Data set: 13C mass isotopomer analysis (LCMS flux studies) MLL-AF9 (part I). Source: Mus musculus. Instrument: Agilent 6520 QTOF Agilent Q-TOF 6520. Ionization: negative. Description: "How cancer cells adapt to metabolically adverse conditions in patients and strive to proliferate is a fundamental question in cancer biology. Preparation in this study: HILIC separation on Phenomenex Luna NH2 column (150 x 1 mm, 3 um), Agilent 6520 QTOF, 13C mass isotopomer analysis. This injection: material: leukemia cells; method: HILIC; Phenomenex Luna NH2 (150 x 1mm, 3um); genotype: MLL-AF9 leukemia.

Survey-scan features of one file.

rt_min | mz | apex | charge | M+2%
18.60 | 408.010 | 3.2e3 | 1 | -
18.60 | 563.932 | 3.0e3 | 1 | -
18.60 | 174.955 | 2.6e3 | - | -
18.60 | 547.948 | 2.1e3 | 1 | -
18.60 | 632.807 | 1.9e3 | - | -
18.60 | 594.850 | 1.8e3 | - | -
18.60 | 509.999 | 1.4e3 | - | -
18.60 | 596.842 | 1.4e3 | - | -
18.62 | 504.941 | 2.6e3 | - | -
18.62 | 729.763 | 2.5e3 | 1 | 89
18.64 | 463.972 | 2.3e3 | - | -
18.64 | 542.898 | 2.0e3 | - | -
18.64 | 713.784 | 1.3e3 | - | -
18.65 | 656.833 | 1.4e3 | - | -
18.67 | 744.085 | 5.5e3 | 1 | -
18.67 | 371.536 | 4.1e3 | 2 | -
18.67 | 332.695 | 1.6e3 | - | -
18.69 | 782.039 | 3.2e3 | 1 | -
18.70 | 819.997 | 1.4e3 | - | -
18.74 | 515.283 | 2.3e3 | - | -
18.75 | 458.219 | 1.2e3 | - | -
18.77 | 503.273 | 2.2e3 | - | -
18.77 | 489.275 | 2.2e3 | - | -
18.77 | 444.238 | 1.9e3 | - | -
18.77 | 234.922 | 1.7e3 | - | -
18.77 | 488.272 | 1.4e3 | - | -
18.79 | 256.766 | 1.5e3 | - | -
18.79 | 499.279 | 1.3e3 | - | -
18.79 | 527.277 | 1.3e3 | - | -
18.79 | 446.233 | 1.2e3 | - | -
18.79 | 374.145 | 1.2e3 | - | -
18.80 | 472.248 | 2.0e3 | 1 | -
18.80 | 471.257 | 1.4e3 | - | -
18.80 | 431.176 | 1.2e3 | - | -
18.82 | 171.139 | 1.3e3 | - | -
18.82 | 389.122 | 1.2e3 | - | -
18.84 | 529.287 | 2.4e3 | - | -
18.84 | 517.271 | 1.4e3 | - | -
18.85 | 470.255 | 4.0e3 | - | -
18.87 | 487.280 | 3.5e3 | - | -
18.87 | 156.989 | 1.9e3 | - | -
18.89 | 330.079 | 1.4e3 | - | -
18.90 | 327.029 | 1.4e3 | - | -
18.94 | 207.070 | 2.1e3 | - | -
18.95 | 256.768 | 1.5e3 | - | -
18.95 | 415.176 | 1.2e3 | - | -
18.97 | 388.130 | 2.0e3 | - | -
18.97 | 471.255 | 1.3e3 | - | -
18.99 | 260.761 | 1.6e3 | - | -
18.99 | 358.155 | 1.4e3 | - | -
18.99 | 155.947 | 1.4e3 | - | -
19.00 | 690.166 | 1.5e3 | 1 | -
19.00 | 304.062 | 1.4e3 | - | -
19.00 | 389.125 | 1.3e3 | - | -
19.02 | 246.889 | 2.0e3 | - | -
19.04 | 382.549 | 1.8e3 | - | -
19.05 | 513.295 | 2.5e3 | - | -
19.05 | 258.763 | 2.4e3 | - | -
19.05 | 866.125 | 1.4e3 | - | -
19.09 | 94.925 | 1.6e3 | - | -
19.09 | 214.913 | 1.6e3 | - | -
19.10 | 110.898 | 5.4e3 | - | -
19.10 | 488.271 | 1.4e3 | - | -
19.12 | 529.285 | 1.7e3 | - | -
19.12 | 517.275 | 1.2e3 | - | -
19.14 | 260.919 | 3.4e3 | - | -
19.14 | 274.051 | 2.2e3 | - | -
19.14 | 330.695 | 1.6e3 | - | -
19.14 | 171.137 | 1.2e3 | - | -
19.14 | 580.255 | 1.2e3 | - | -
19.15 | 108.901 | 4.6e3 | - | -
19.15 | 258.761 | 1.7e3 | - | -
19.15 | 389.122 | 1.4e3 | - | -
19.17 | 334.693 | 2.8e3 | - | -
19.17 | 316.722 | 1.7e3 | - | -
19.17 | 196.903 | 1.5e3 | - | -
19.19 | 256.766 | 1.8e3 | - | -
19.19 | 318.719 | 1.4e3 | - | -
19.19 | 535.088 | 1.3e3 | - | -
19.20 | 389.117 | 1.3e3 | - | -
19.24 | 59.014 | 2.2e3 | - | -
19.24 | 197.806 | 2.0e3 | - | -
19.24 | 317.097 | 1.2e3 | - | -
19.25 | 332.695 | 3.2e3 | - | -
19.25 | 331.103 | 2.3e3 | - | -
19.29 | 330.083 | 1.3e3 | - | -
19.30 | 210.928 | 3.2e3 | - | -
19.30 | 329.088 | 1.8e3 | - | -
19.32 | 325.029 | 2.8e3 | - | -
19.32 | 92.928 | 2.1e3 | - | -
19.32 | 248.041 | 1.4e3 | - | -
19.32 | 336.688 | 1.3e3 | - | -
19.34 | 344.032 | 1.8e3 | - | -
19.37 | 112.896 | 3.5e3 | - | -
19.37 | 207.069 | 2.0e3 | - | -
19.37 | 197.809 | 1.6e3 | - | -
19.37 | 347.087 | 1.3e3 | - | -
19.39 | 521.982 | 4.6e3 | 1 | -
19.39 | 168.912 | 1.3e3 | - | -
19.40 | 132.939 | 1.4e3 | - | -
